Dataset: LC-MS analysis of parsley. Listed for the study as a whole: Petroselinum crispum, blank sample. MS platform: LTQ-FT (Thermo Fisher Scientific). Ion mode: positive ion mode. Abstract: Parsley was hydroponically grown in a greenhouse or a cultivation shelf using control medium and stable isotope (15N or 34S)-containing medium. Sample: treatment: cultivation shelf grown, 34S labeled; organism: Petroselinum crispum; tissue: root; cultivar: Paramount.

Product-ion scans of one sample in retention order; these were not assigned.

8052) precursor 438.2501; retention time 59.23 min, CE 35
292.2447(100) 420.3144(97) 419.6886(7) 302.2495(7) 274.3148(6) 391.2660(5) 392.4207(5) 273.3290(5) 320.3329(4) 263.2959(4)

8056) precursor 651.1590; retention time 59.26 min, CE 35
271.0479(100) 521.2524(83) 519.1541(70) 522.3097(22) 575.3530(16) 632.3362(10) 565.2003(6) 433.2001(6) 503.4135(6) 633.3264(5)

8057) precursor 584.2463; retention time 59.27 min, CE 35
437.2346(100) 566.3071(38) 455.1901(35) 438.2706(24) 540.3449(19) 509.2840(17) 567.3279(13) 274.1021(9) 308.1930(7) 456.2542(7)

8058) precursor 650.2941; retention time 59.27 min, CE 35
521.2756(100) 575.4385(27) 520.6602(18) 632.3179(17) 503.2931(13) 319.1756(6) 375.2626(6) 446.0963(5) 550.4234(4) 574.7202(3)

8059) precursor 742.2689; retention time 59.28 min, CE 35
595.2563(100) 724.3456(80) 613.4177(55) 567.3301(39) 433.2596(34) 667.4012(31) 723.5056(16) 612.6936(14) 568.4416(10) 566.6351(9)

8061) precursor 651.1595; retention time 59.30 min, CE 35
271.0874(100) 521.2425(71) 519.1411(69) 522.3588(14) 575.4224(12) 632.4273(8) 503.3864(7) 565.1490(6) 633.3468(6) 433.1612(6)

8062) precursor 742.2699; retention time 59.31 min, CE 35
595.3044(100) 724.3397(91) 613.3284(54) 567.2410(47) 433.2266(41) 667.3781(31) 723.4208(15) 612.7131(10) 568.3457(10) 649.4103(7)

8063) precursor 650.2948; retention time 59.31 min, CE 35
521.2777(100) 575.3843(21) 503.3397(11) 632.3922(11) 375.2345(6) 446.1459(5) 319.1642(4) 390.2586(3) 550.3359(3) 265.1671(3)

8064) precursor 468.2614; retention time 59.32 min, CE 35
450.3889(100) 300.2850(21) 367.2585(20) 318.3080(18) 290.3175(18) 217.2601(7) 272.1244(2) 160.9707(2)

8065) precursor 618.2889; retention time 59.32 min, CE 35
600.3853(100) 586.3006(96) 489.2038(17) 471.1876(14) 439.2254(11) 457.2600(10) 291.3383(9) 585.2824(4) 277.1282(4) 568.3453(4)

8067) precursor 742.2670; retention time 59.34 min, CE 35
724.4390(100) 595.2462(78) 613.4068(40) 567.2660(37) 667.3479(30) 433.2302(27) 723.4692(15) 706.3140(10) 568.3107(10) 612.6297(9)

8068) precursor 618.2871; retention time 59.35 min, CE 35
600.3223(100) 586.3820(84) 471.2962(14) 457.1104(11) 489.3124(11) 439.3643(10) 291.2494(10) 585.7645(8) 543.4443(4) 511.3224(3)

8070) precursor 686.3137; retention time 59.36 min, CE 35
668.3036(100) 576.7780(3) 438.3558(2) 557.1625(2) 310.2430(2)

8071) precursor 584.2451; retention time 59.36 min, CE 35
439.3682(100) 438.2564(46) 457.2804(43) 568.2950(35) 567.2220(32) 541.4053(31) 277.2323(27) 511.4063(25) 456.1954(22) 510.3169(16)

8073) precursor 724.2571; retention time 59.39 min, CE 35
468.2372(100) 664.3718(63) 548.3915(49) 320.2956(46) 649.4668(32) 706.3552(25) 696.4877(21) 595.4297(20) 404.3497(19) 678.4634(14)

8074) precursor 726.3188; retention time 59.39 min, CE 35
708.3289(100) 597.3824(63) 417.2017(57) 469.2835(51) 665.4891(40) 549.2755(27) 707.3810(27) 579.4172(20) 596.3826(20) 650.4446(16)

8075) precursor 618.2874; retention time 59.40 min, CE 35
586.3305(100) 600.2881(95) 489.2247(15) 457.2128(14) 439.3326(13) 471.3156(12) 291.2308(8) 599.5737(5) 310.2101(4) 470.3714(4)

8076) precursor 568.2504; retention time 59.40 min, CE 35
552.2731(100) 441.3694(77) 261.2470(42) 551.3237(36) 440.7021(29) 423.2286(26) 422.3055(16) 495.1240(12) 372.2940(9) 389.3221(9)

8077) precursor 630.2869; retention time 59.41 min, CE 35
598.3115(100) 566.2071(4) 612.2062(4) 613.3929(3) 583.8337(2)

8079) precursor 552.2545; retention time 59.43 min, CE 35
372.3315(100) 373.3262(2)

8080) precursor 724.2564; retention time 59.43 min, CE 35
468.2772(100) 664.3558(68) 548.3641(61) 320.3066(45) 649.2529(33) 595.3470(26) 404.2691(24) 696.3958(21) 706.3809(19) 292.2064(12)

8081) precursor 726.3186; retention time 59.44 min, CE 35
708.3484(100) 597.3977(74) 665.4013(68) 417.2425(56) 469.2484(53) 707.5488(35) 549.4690(34) 468.2701(31) 650.3350(29) 320.2345(22)

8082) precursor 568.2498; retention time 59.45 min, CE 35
552.3359(100) 441.2543(97) 551.2409(49) 261.2791(47) 423.2969(29) 495.3516(15) 422.2368(11) 372.3642(8) 389.4085(7) 310.0179(6)

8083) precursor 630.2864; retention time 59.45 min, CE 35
598.3107(100) 612.3552(5) 611.6625(3) 566.1335(2) 613.3976(2) 469.4853(2)

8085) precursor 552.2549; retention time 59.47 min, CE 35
372.2825(100) 373.2628(3)

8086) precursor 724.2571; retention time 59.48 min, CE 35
468.2418(100) 664.3604(79) 320.2278(50) 548.4011(48) 649.3689(33) 706.5010(31) 595.3043(29) 404.3049(23) 696.3566(17) 678.3257(16)

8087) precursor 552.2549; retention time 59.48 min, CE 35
372.2869(100) 373.3036(23)

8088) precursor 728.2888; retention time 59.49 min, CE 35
710.3381(100) 581.2864(59) 709.5095(17) 599.4072(11) 598.3419(10) 635.4366(6) 418.3199(5) 401.3404(5) 653.4249(4) 417.4494(3)

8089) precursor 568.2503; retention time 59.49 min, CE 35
441.2249(100) 552.2592(60) 261.1885(38) 551.1951(34) 423.3351(31) 495.3760(15) 440.5078(14) 422.3680(11) 507.1817(7) 389.4019(6)

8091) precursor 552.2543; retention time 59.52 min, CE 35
372.3187(100) 477.3209(2)

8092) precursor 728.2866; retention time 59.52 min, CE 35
710.2736(100) 581.3102(52) 599.3563(12) 598.3360(6) 635.3874(5) 653.3668(4) 418.3566(4) 401.3699(3) 564.3228(3) 478.3674(2)

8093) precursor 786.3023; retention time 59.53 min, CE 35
639.3044(100) 657.3133(83) 582.2656(21) 711.3246(20) 656.6214(13) 564.3193(10) 768.3930(6) 554.3090(4) 581.6173(4) 640.4155(3)

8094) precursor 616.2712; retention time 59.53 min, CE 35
598.3305(100) 469.3024(52) 487.1880(28) 566.2972(12) 359.1272(11) 584.3408(9) 597.6443(9) 541.3210(7) 456.2668(6) 470.1632(5)

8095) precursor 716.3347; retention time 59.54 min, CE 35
698.3533(100) 441.2286(48) 259.0318(31) 641.4224(17) 459.2617(14) 217.1128(6) 623.4774(5) 680.2542(3) 699.3454(3)

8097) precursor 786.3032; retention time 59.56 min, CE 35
639.2901(100) 657.3239(91) 711.3428(25) 582.3022(23) 564.2557(12) 656.5482(12) 768.4449(6) 554.3481(4) 581.6360(4) 710.5147(4)

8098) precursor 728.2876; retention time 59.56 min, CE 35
710.2328(100) 581.3145(49) 599.3875(11) 598.3326(5) 635.3791(5) 653.3945(5) 401.3583(4) 564.2796(3) 418.3057(2) 478.2464(2)

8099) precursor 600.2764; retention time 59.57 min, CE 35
582.2544(100) 291.2751(49) 453.2379(26) 568.2964(15) 471.3287(11) 550.3740(7) 421.2065(6) 273.2569(5) 507.2821(4) 564.2276(4)

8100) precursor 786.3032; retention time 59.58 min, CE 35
657.2834(100) 639.3735(85) 582.2604(23) 711.2950(22) 640.3632(21) 658.3119(20) 564.3449(9) 768.2836(7) 712.4086(5) 583.2823(5)

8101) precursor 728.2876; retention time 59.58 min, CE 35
710.3207(100) 581.3489(46) 711.3093(16) 599.3529(11) 582.4324(8) 635.3024(5) 401.2731(4) 653.3688(3) 548.4111(3) 564.3416(3)

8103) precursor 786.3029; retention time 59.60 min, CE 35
639.3782(100) 657.3209(91) 582.2285(29) 711.3261(25) 656.5836(14) 564.2779(14) 638.6558(12) 768.4005(6) 554.3738(5) 710.5259(4)

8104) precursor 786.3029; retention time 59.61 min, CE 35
657.2949(100) 639.4042(85) 711.2878(22) 582.3168(21) 640.4017(18) 658.2768(17) 564.3389(9) 768.3392(7) 712.2789(5) 583.3797(4)

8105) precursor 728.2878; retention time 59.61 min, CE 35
710.2804(100) 581.3232(46) 711.4150(15) 599.3664(11) 582.3674(7) 635.3057(5) 653.3773(4) 401.2971(3) 600.4417(3) 564.2007(3)

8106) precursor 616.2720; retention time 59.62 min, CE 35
598.3094(100) 469.3136(38) 487.2261(10) 566.4274(10) 541.4487(3) 584.2986(3) 359.2492(3) 437.3129(3) 456.3006(2)

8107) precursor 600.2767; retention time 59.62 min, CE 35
582.2756(100) 291.3007(60) 453.3383(34) 568.3089(17) 471.3434(14) 550.3682(11) 279.2538(10) 421.2448(7) 567.6699(5) 439.3809(5)

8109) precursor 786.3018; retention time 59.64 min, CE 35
657.2796(100) 639.4024(88) 711.3335(23) 582.2800(22) 640.3823(16) 658.2919(13) 564.3386(9) 768.3019(6) 712.3599(4) 583.3113(3)

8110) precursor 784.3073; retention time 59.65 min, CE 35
655.2563(100) 637.2946(99) 709.2902(22) 580.2927(22) 562.2666(13) 766.4665(8) 691.2369(3) 638.2524(3) 552.4678(3)

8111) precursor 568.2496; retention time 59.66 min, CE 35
550.3266(100) 439.2881(44) 421.3255(24) 388.2178(17) 493.2601(13) 422.3002(11) 549.3806(10) 475.3495(7) 438.3259(6) 465.2147(6)

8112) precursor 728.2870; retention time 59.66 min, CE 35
710.2928(100) 581.3456(42) 711.3178(20) 599.2903(13) 582.3681(9) 600.3698(6) 635.3403(5) 653.3694(4) 548.4697(3) 564.3203(3)

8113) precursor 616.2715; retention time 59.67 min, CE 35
598.2949(100) 469.2744(43) 566.3432(13) 487.2493(9) 541.4245(3) 584.1371(3) 437.1593(2)

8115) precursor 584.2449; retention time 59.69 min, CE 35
455.1649(100) 437.2052(86) 566.3724(76) 509.2737(40) 419.4129(21) 275.1978(21) 301.2266(18) 192.8973(16) 565.5613(15) 313.1668(14)

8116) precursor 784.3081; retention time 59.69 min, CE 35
637.3345(100) 655.4306(76) 709.3641(26) 580.2726(25) 654.8047(14) 562.3317(13) 766.3422(10) 552.2654(4) 691.3195(3) 765.3973(2)

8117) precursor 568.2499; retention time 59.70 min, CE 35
550.2322(100) 439.2263(34) 421.2312(24) 422.2890(11) 493.3912(10) 388.3312(9) 475.3204(8) 259.2390(5) 369.2455(5) 261.1717(5)

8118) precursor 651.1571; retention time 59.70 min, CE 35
271.0640(100) 519.2043(59) 433.1556(7) 565.1533(5) 403.2199(2) 475.2101(2)

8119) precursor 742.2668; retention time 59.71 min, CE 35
613.1752(100) 595.2616(54) 567.2603(40) 724.2809(31) 667.2835(25) 433.3165(17) 572.3130(12) 343.1920(11) 568.3506(10) 594.5143(8)

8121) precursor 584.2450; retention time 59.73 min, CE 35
566.2112(100) 437.2209(96) 455.2972(89) 509.2813(49) 419.2637(27) 257.2800(19) 313.1744(18) 275.1912(17) 193.0388(16) 491.3123(16)

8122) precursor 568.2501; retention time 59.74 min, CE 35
550.2744(100) 421.2075(36) 439.2652(35) 549.5936(20) 388.4051(12) 493.3779(11) 422.1989(11) 475.2714(11) 438.4100(8) 293.2503(6)

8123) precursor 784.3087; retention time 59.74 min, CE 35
655.2886(100) 637.3442(97) 709.4648(22) 580.1995(20) 766.4394(12) 562.3575(11) 638.3579(4) 691.2305(3) 708.7995(3) 552.3311(3)

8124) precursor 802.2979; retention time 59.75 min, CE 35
673.3951(100) 655.3640(44) 672.4613(28) 598.3708(19) 784.3808(16) 727.3673(13) 580.2975(10) 654.4706(7) 597.4946(7) 671.4903(6)

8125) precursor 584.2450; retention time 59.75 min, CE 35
455.2096(100) 437.2681(79) 566.2885(73) 509.2394(32) 419.2446(18) 567.2822(17) 193.0726(17) 438.3435(15) 313.1752(15) 456.2377(15)

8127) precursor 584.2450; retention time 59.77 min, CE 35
455.1607(100) 437.1938(89) 566.3481(77) 509.2575(41) 419.3206(24) 313.1210(21) 193.0771(18) 257.1772(17) 565.6913(16) 247.0630(15)

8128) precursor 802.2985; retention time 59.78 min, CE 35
673.2975(100) 655.2292(40) 672.5003(23) 598.3839(22) 784.4175(13) 727.3117(12) 580.2062(7) 597.4877(5) 671.4709(5) 570.3974(4)

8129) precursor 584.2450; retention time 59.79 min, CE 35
455.1941(100) 437.2832(78) 566.2964(74) 509.2928(37) 419.2321(20) 313.1420(18) 367.0470(15) 438.2612(15) 193.0117(14) 257.1870(13)

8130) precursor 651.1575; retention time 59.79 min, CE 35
271.1000(100) 519.1591(67) 433.1299(5) 565.0779(5) 475.2601(4) 403.2540(3) 501.1105(2)

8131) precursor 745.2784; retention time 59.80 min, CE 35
727.2883(100) 598.3465(91) 726.1650(38) 616.3738(23) 597.4089(18) 615.2701(13) 708.2930(7) 709.2637(4) 596.4782(4) 451.2467(3)

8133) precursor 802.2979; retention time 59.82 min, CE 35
673.3198(100) 655.2790(27) 598.3655(21) 672.5074(20) 727.3182(12) 784.3709(8) 597.5247(4) 580.3740(4) 570.2240(4) 671.3297(3)

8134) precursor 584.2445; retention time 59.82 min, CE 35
455.1827(100) 566.2275(76) 437.2582(75) 509.2732(34) 313.0921(21) 419.2868(17) 192.9817(16) 247.0517(14) 367.1063(13) 567.2488(13)

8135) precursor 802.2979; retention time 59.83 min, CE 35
673.2901(100) 674.2828(22) 655.3722(19) 598.2922(17) 727.3113(11) 784.2722(8) 656.3229(5) 599.2372(4) 580.3028(3) 728.3494(2)

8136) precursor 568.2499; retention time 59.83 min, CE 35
441.1587(100) 551.2551(64) 423.3113(50) 552.3333(32) 495.3250(25) 261.1729(24) 422.4246(15) 259.0746(8) 507.1828(6) 181.0146(6)

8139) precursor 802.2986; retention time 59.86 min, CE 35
673.2963(100) 674.2682(22) 598.2729(18) 655.3753(14) 727.2595(9) 784.3443(6) 656.3572(4) 599.2735(4) 728.2508(3) 570.3519(3)

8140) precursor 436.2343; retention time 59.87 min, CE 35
418.2545(100) 318.1321(40) 290.2484(30) 217.0940(7) 300.3489(6) 262.3065(4) 306.2310(3) 296.0992(3) 335.2053(3) 189.1842(2)

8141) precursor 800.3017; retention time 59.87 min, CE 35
671.2661(100) 596.1658(25) 653.2640(13) 725.3991(9) 782.3428(6) 568.3410(3) 578.1914(3)

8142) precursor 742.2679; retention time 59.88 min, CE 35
613.3375(100) 567.3214(68) 595.2969(48) 667.4621(29) 724.3806(25) 433.1984(13) 568.4059(13) 666.7938(10) 723.4855(10) 594.6086(9)

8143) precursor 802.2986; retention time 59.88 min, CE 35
674.3075(100) 675.3896(38) 673.4350(29) 599.2925(16) 786.3657(15) 656.3342(12) 728.3615(12) 657.3681(10) 785.4771(8) 598.2581(7)

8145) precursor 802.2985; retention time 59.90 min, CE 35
673.2635(100) 674.2820(18) 598.3152(18) 655.3824(13) 727.2781(10) 784.3642(6) 656.3631(3) 599.3550(3) 570.3626(3)

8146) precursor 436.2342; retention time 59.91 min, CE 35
418.2857(100) 318.2452(44) 290.1674(33) 217.2746(7) 417.3854(7) 300.2334(5) 262.1451(4) 306.1557(4) 296.1576(4) 335.3107(4)

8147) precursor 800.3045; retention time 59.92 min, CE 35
671.2589(100) 596.2438(24) 653.2779(14) 725.2557(12) 782.3603(7) 568.3669(4) 578.2706(3)

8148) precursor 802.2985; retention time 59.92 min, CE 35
674.3431(100) 675.3624(29) 673.4326(28) 599.2714(17) 656.3831(14) 786.3415(12) 728.3410(12) 785.3515(8) 657.4587(7) 600.2288(5)

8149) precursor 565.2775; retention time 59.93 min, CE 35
548.3871(100) 520.3938(25) 271.1708(23) 419.3146(15) 547.5685(15) 433.0818(13) 436.4006(11) 435.2845(9) 549.3712(6) 519.5679(4)

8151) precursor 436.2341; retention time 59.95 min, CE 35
418.3170(100) 318.2580(42) 290.1880(32) 417.4233(8) 217.1222(8) 300.2056(6) 306.2167(4) 296.1246(4) 262.1866(4) 189.1668(3)

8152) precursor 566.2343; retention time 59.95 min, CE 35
548.2837(100) 437.3774(94) 549.3329(25) 491.2786(25) 419.3253(17) 520.3913(16) 271.1090(16) 433.0960(8) 521.4647(6) 420.3845(5)

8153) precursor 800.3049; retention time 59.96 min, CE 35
671.3062(100) 596.2520(21) 653.3197(13) 725.3401(13) 782.3754(7) 568.3425(5) 578.3351(3) 579.3517(2) 455.3339(2) 595.5763(2)

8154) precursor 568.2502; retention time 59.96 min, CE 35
550.2473(100) 551.3320(16) 421.2222(10) 439.2182(9) 438.3113(4) 493.3951(3) 422.2952(2)

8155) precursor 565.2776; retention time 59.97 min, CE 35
548.3737(100) 271.0956(26) 520.3875(24) 435.2348(20) 547.5935(16) 419.2883(13) 433.1835(13) 436.3573(10) 417.3087(5) 489.2793(4)

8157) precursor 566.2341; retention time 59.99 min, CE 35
437.2195(100) 548.2585(57) 491.2571(23) 549.3632(14) 419.3123(12) 520.3651(9) 271.1173(8) 291.2490(5) 345.1121(5) 433.1458(4)

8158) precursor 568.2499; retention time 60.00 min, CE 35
550.2549(100) 551.2768(11) 439.2847(11) 421.3307(7) 388.3521(3) 438.3344(3) 493.3114(2)

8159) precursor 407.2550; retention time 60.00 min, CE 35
159.0432(100) 389.2357(80) 243.1962(48) 129.9555(26) 141.9821(16) 231.1897(14) 213.0409(9) 388.3468(6) 361.2135(4) 260.2931(4)

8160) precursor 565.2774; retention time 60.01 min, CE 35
548.3351(100) 435.2690(30) 271.0979(28) 520.3946(27) 433.1504(15) 436.2480(14) 547.3195(13) 419.4628(13) 489.3181(7) 530.4125(5)

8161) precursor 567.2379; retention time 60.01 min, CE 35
437.2640(100) 491.3058(21) 438.3451(18) 548.2808(15) 549.3459(13) 492.2760(5) 419.3342(5) 345.1971(4) 291.1571(4) 420.3087(3)

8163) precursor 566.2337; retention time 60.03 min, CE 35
437.2303(100) 548.2527(37) 491.2533(25) 549.3113(9) 419.3075(9) 271.1575(7) 291.2142(5) 520.3859(5) 345.3503(4) 420.3327(3)

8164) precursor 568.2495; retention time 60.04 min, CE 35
550.2321(100) 439.2601(12) 551.2446(10) 421.2512(6) 438.2509(4) 493.2777(4) 388.2739(4)

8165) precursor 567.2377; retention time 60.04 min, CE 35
437.2752(100) 491.2951(21) 438.3254(18) 548.3008(15) 549.3205(10) 492.2795(5) 419.3825(5) 291.2632(4) 345.2565(4) 420.2968(3)

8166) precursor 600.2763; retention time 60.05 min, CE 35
582.3088(100) 568.3398(52) 453.2831(42) 550.3349(26) 421.2570(18) 567.2532(5) 471.3179(4) 507.3756(4) 475.2610(3) 327.2787(3)

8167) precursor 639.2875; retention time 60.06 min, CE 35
621.4149(100) 492.2718(83) 474.2639(52) 475.2869(25) 620.7914(20) 345.2180(13) 493.3734(12) 215.9976(12) 406.2188(12) 318.2958(8)

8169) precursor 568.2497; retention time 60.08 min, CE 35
550.2662(100) 438.2697(78) 437.2535(21) 549.4186(20) 492.3018(20) 439.3269(14) 421.2817(11) 493.3273(6) 420.4122(5) 388.3809(4)

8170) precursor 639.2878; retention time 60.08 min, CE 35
621.3720(100) 492.2739(80) 474.3310(56) 475.3604(23) 493.3602(17) 620.7360(15) 406.2568(14) 216.0318(12) 318.2592(12) 345.1753(11)

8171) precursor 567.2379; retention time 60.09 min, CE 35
437.3030(100) 491.2717(26) 438.2656(19) 548.3204(16) 549.3161(10) 492.3870(6) 419.3030(4) 291.2908(4) 345.2556(4) 334.2454(3)

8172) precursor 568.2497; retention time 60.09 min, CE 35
552.2524(100) 551.2323(56) 423.2770(25) 441.2567(17) 243.1668(16) 495.3461(10) 372.3913(7) 477.2531(6) 422.4041(4) 440.3257(4)

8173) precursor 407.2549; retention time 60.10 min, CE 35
158.9533(100) 389.2790(81) 243.2680(35) 130.0448(25) 231.2218(16) 213.1228(14) 142.0117(13) 390.3409(7) 372.2213(3) 259.1757(3)

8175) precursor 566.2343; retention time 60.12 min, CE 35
550.3842(100) 438.2538(93) 549.5101(30) 492.2714(29) 437.2418(22) 439.3317(19) 421.3211(15) 493.3959(7) 388.3818(6) 420.2545(4)

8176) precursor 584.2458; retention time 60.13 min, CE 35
437.2333(100) 455.1876(31) 566.3028(20) 509.3349(17) 310.2144(8) 274.1193(6) 352.1653(5) 565.4470(5) 454.2912(5) 362.2709(5)

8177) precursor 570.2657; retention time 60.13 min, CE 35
552.2449(100) 423.1930(26) 551.2575(20) 243.1994(19) 441.2430(15) 477.2459(8) 495.3846(6) 372.2389(6) 205.0575(2) 535.3930(2)

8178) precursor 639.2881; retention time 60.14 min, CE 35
621.2886(100) 492.2463(64) 474.2713(44) 475.3109(19) 406.3190(13) 493.3207(10) 216.1044(9) 345.2844(8) 252.1032(6) 199.0401(6)

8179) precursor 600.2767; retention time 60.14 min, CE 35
583.3416(100) 569.3981(58) 454.2610(35) 582.3458(30) 568.2792(24) 551.3415(24) 453.2787(20) 422.3448(16) 550.3337(10) 421.2869(9)

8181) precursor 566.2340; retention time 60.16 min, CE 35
550.3130(100) 438.2767(79) 492.2791(32) 549.4520(29) 437.2432(20) 421.2759(17) 439.3029(15) 493.2831(7) 388.3201(6) 420.4549(5)

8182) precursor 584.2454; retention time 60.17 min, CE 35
437.1984(100) 455.2022(28) 566.2792(17) 509.3000(15) 310.0759(10) 454.5130(7) 274.1121(6) 362.2437(5) 565.5106(5) 334.3431(5)

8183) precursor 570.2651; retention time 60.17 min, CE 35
552.2694(100) 423.2512(15) 441.2390(13) 243.2701(10) 477.3130(4) 553.3228(4) 495.3086(4) 372.3231(2)

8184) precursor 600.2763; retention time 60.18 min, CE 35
583.3275(100) 569.3646(58) 582.5271(55) 454.3746(35) 568.2664(33) 551.3629(26) 453.3038(23) 422.3049(18) 550.2675(14) 421.3278(14)

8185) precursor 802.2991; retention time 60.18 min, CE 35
673.3117(100) 655.3246(25) 598.3334(23) 784.3364(17) 672.5578(16) 727.2833(11) 597.3127(6) 580.3646(5) 671.3946(3) 570.4543(3)

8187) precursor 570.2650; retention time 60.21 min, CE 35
552.2682(100) 423.2714(15) 441.2340(11) 243.1874(11) 477.2896(4) 495.3470(3) 372.3278(3) 535.3368(2)

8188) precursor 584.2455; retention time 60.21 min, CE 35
437.1852(100) 455.2764(31) 566.3391(24) 509.3743(15) 310.1577(14) 565.7260(13) 362.3109(8) 454.3229(7) 334.2659(7) 274.0792(6)

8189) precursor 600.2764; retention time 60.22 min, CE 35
583.3281(100) 569.3829(54) 582.3256(36) 568.3016(31) 454.4318(29) 453.2806(22) 551.2988(20) 422.2728(14) 421.1077(13) 550.3949(11)

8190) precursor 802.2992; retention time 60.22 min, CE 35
673.2928(100) 655.3672(25) 672.4754(24) 598.3548(21) 784.4568(15) 727.3510(11) 654.6174(7) 597.3658(7) 580.3235(6) 570.3471(4)

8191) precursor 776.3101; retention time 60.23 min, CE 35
629.3911(100) 701.4950(18) 647.3777(12) 628.5905(12) 646.4000(9) 758.3188(5) 449.3140(4) 757.3196(2) 744.3787(2)

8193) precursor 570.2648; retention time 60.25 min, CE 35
552.2795(100) 423.2572(16) 243.1934(11) 441.2622(10) 477.3309(4) 495.3216(3) 553.1737(2) 535.4145(2) 372.3563(2)

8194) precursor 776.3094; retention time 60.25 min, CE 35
629.4474(100) 701.3920(18) 628.4875(11) 647.2782(10) 646.4278(7) 758.2997(6) 449.2205(3) 757.2868(3) 744.3726(3) 611.1856(2)

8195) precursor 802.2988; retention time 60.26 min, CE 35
673.3951(100) 655.3872(32) 598.2808(27) 672.5002(25) 784.4747(16) 727.2939(11) 783.6816(9) 654.3127(7) 597.4200(7) 580.2434(6)

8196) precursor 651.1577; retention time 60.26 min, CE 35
271.0337(100) 519.1417(67) 565.2051(7) 632.3013(7) 433.1570(6) 503.3049(5) 633.3514(5) 475.1288(3)

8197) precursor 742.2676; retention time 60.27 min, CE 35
567.3272(100) 613.3897(94) 595.3643(63) 724.3237(40) 667.3688(28) 723.4874(24) 568.3360(23) 343.2096(20) 594.4793(15) 566.5379(13)
